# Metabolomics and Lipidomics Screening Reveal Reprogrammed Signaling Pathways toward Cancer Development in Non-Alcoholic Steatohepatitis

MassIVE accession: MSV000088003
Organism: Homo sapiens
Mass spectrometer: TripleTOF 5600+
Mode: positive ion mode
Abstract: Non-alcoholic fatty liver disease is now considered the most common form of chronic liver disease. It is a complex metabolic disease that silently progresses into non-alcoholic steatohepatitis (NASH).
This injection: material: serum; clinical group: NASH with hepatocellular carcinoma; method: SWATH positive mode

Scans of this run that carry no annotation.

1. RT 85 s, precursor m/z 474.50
Product m/z    int
80.9465        249
82.9438        115
90.9752        110
158.9627       160
191.0395       264
196.8637       192
198.8609       235
203.0514       175
206.8927       364
208.8901       242
216.9216       999
218.9196       408
226.9507       422
232.8957       174
254.8231       180
256.8197       295
258.8158       142
266.8488       106
274.8785       105
312.7808       112
314.7765       188
467.1003       185

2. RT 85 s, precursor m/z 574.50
Product m/z    int
191.0413       381
196.8666       248
198.8635       231
203.0535       229
206.8953       415
208.8911       282
216.9230       999
218.9203       322
226.9512       338
232.8971       180
254.8250       412
256.8218       501
258.8185       277
264.8535       262
266.8506       248
372.7389       205
382.7670       258
390.7979       222
392.7954       324
400.8260       195
402.8249       199
518.7388       180

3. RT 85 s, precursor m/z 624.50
Product m/z    int
191.0401       395
196.8637       211
203.0521       557
206.8930       322
208.8903       210
216.9223       999
218.9194       342
226.9516       480
232.8970       245
254.8225       401
256.8206       560
258.8167       290
264.8518       251
266.8486       246
390.8002       212
392.7990       266
400.8277       202
402.8257       207
430.6970       218
440.7283       203
450.7542       204
508.7139       200

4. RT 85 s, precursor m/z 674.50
Product m/z    int
191.0401       428
203.0521       919
206.8937       316
216.9224       999
218.9203       383
226.9510       578
232.8956       340
254.8228       385
256.8196       438
258.8177       241
266.8482       223
372.7346       225
382.7663       240
390.7962       251
392.7983       314
400.8278       299
402.8254       305
410.8554       288
488.6521       263
490.6533       237
518.7409       253
654.7188       255

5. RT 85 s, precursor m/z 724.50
Product m/z    int
191.0414       246
203.0530       999
216.9229       845
218.9208       304
226.9524       475
232.8980       225
256.8199       211
266.8486       188
382.7685       202
383.1151       270
390.8015       201
392.7948       305
400.8276       265
402.8270       222
528.7703       219
586.7335       209
702.6377       207
704.6460       187
712.6768       259
714.6652       221
716.6601       190
722.6992       225

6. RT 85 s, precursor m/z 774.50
Product m/z    int
191.0397       145
203.0521       999
216.9222       425
219.0271       163
226.9507       278
256.8196       141
383.1146       259
392.7954       189
400.8272       163
430.6909       144
432.6913       140
518.7394       142
548.6082       145
576.7014       154
644.6796       150
752.5690       156
754.5694       149
760.6088       227
762.6066       179
764.5928       153
770.6334       185
772.6284       185

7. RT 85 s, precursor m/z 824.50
Product m/z    int
191.0394       152
203.0518       999
216.9221       435
219.0244       204
226.9501       246
232.8952       144
383.1140       361
392.7931       163
576.6935       150
626.6204       169
634.6562       199
636.6544       186
644.6858       182
782.4381       173
802.4901       200
806.4668       164
810.5179       267
812.5229       196
814.5082       214
818.5536       187
820.5569       291
822.5483       244

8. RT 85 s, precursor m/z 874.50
Product m/z    int
203.0527       999
204.0557       127
216.9223       217
219.0266       147
226.9506       182
383.1167       531
384.1171       110
510.7090       109
686.5908       114
692.6092       119
694.6118       122
696.6065       144
702.6427       159
704.6416       119
708.6193       108
712.6744       110
718.6357       119
720.6549       117
792.4725       121
800.4904       116
802.5013       165
808.5215       118

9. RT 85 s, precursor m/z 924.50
Product m/z    int
203.0530       999
216.9223       646
226.9506       616
383.1160       659
788.4532       430
790.4645       423
794.4548       422
796.4543       410
798.4620       408
800.4984       456
802.4932       429
804.4877       476
810.5191       597
812.5266       427
814.5177       412
902.5571       410
904.5674       464
906.6075       487
908.5936       490
910.6074       420
912.5834       494
916.6318       400

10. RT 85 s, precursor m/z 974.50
Product m/z    int
203.0527       999
216.9218       473
226.9517       514
383.1146       533
780.4523       318
782.4388       496
784.4366       412
786.4341       382
790.4641       359
792.4658       357
794.4504       348
796.4421       361
822.5544       342
838.6114       451
954.5297       553
956.5455       564
958.5165       492
964.5645       554
966.5580       695
968.5564       410
970.5389       439
972.5551       382

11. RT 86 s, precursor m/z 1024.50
Product m/z    int
203.0519       999
216.9212       369
226.9507       379
383.1161       676
780.4484       383
782.4330       515
784.4382       270
790.4600       371
796.4199       271
810.5242       363
820.5413       375
902.5652       270
1004.4684      445
1006.4689      444
1008.4651      396
1012.4827      335
1014.4918      454
1016.4924      488
1018.4896      393
1020.4944      297
1022.4821      516
1024.5074      744

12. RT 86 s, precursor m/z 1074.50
Product m/z    int
203.0531       999
216.9232       442
226.9514       382
383.1156       730
798.4958       322
800.5048       371
802.4988       374
806.4774       315
810.5353       397
890.5622       307
1052.4036      313
1052.5520      466
1054.3947      458
1056.3933      451
1057.5168      319
1060.4034      372
1062.4202      626
1064.4255      464
1066.4172      568
1068.4244      385
1070.4335      629
1072.4468      587
